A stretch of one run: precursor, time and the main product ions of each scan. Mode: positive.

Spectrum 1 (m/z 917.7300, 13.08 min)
very strong: 184.0738 | medium: 86.0972,125.0004,786.6014 | weak: 787.6019

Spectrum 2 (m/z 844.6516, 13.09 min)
very strong: 184.0740 | medium: 86.0973,786.6029 | weak: 125.0004,787.6059

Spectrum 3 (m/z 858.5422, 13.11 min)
very strong: 184.0739 | medium: 86.0972,125.0003 | weak: 185.0774

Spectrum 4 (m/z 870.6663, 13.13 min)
very strong: 184.0739 | medium: 86.0973,812.6179 | weak: 125.0004,813.6215

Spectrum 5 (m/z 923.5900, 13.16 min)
very strong: 184.0740 | medium: 86.0973,125.0005 | weak: 185.0779

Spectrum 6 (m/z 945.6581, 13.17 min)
very strong: 184.0740 | medium: 86.0973,125.0004 | weak: 945.6655

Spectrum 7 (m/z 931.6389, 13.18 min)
very strong: 184.0740 | medium: 86.0973,125.0003 | weak: 913.6332

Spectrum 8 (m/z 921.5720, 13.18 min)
very strong: 184.0741 | medium: 86.0973,125.0004 | weak: 185.0776

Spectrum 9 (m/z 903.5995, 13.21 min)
very strong: 184.0740 | medium: 86.0973,125.0004,146.9823,834.6009,835.6050 | weak: 104.1077,651.5341,885.6042

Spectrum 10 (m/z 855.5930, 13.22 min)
very strong: 184.0739 | medium: 86.0973,125.0004 | weak: 185.0774

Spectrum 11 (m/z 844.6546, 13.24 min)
very strong: 184.0740 | medium: 86.0973,786.6028 | weak: 125.0004,787.6068

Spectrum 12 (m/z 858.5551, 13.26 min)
very strong: 184.0739 | medium: 86.0973,125.0003 | weak: 146.9823

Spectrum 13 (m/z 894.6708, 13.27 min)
very strong: 184.0740 | medium: 86.0973,836.6156 | weak: 125.0004,837.6180

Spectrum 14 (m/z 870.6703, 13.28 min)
very strong: 184.0740 | medium: 86.0973,812.6182 | weak: 125.0004,813.6215

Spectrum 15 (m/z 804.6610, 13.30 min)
very strong: 184.0740 | medium: 86.0973,746.6086 | weak: 125.0005,185.0776,747.6116

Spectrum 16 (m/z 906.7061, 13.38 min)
very strong: 184.0740 | medium: 86.0972,125.0004 | weak: 848.6547,889.5529

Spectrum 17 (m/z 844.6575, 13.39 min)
very strong: 184.0740 | medium: 86.0973,786.6025 | weak: 125.0005,787.6057

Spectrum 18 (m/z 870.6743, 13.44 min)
very strong: 184.0740 | medium: 86.0973,812.6175 | weak: 125.0004,185.0774

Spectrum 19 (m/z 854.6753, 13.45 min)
very strong: 184.0740 | medium: 86.0973,796.6230 | weak: 125.0003,797.6263

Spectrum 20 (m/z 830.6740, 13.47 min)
very strong: 184.0740 | medium: 86.0973,772.6246 | weak: 125.0004,185.0777,773.6270

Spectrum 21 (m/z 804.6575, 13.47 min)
very strong: 184.0740 | medium: 86.0973,746.6083 | weak: 125.0004,185.0776,747.6111

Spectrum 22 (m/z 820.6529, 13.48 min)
very strong: 184.0740 | medium: 86.0973,762.6027 | weak: 125.0004,185.0775

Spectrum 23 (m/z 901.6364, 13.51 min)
very strong: 184.0741 | strong: 86.0973,650.5861,833.6528 | medium: 125.0003,146.9823,651.5965,834.6567,901.6423 | weak: 71.0738,91.9332,104.1076,185.0772,682.6081,774.5801

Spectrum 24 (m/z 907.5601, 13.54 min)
very strong: 184.0741 | medium: 86.0973,125.0004 | weak: 104.1077,185.0775,650.5855,889.5528

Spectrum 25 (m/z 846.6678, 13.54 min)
very strong: 184.0741 | medium: 86.0973,788.6187 | weak: 125.0005,789.6219

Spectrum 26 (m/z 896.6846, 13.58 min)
very strong: 184.0740 | medium: 86.0973,838.6323 | weak: 125.0004,185.0782,839.6315

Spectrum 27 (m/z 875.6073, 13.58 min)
very strong: 184.0740 | medium: 86.0973,185.0775,624.5709,807.6365 | weak: 125.0004,146.9822

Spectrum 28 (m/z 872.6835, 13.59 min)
very strong: 184.0740 | medium: 86.0973,814.6345 | weak: 125.0004,185.0777,815.6379

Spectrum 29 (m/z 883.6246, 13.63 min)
very strong: 184.0740 | medium: 86.0973,125.0004

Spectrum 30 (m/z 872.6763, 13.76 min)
very strong: 184.0740 | medium: 86.0973,814.6342 | weak: 81.0708,125.0004,151.0757,185.0775,815.6390

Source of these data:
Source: Homo sapiens
Instrument: Q-Exactive
Preparation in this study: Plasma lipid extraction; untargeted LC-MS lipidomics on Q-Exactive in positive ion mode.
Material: plasma
Method: positive mode LC-MS, Q-Exactive
Clinical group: normal control
Data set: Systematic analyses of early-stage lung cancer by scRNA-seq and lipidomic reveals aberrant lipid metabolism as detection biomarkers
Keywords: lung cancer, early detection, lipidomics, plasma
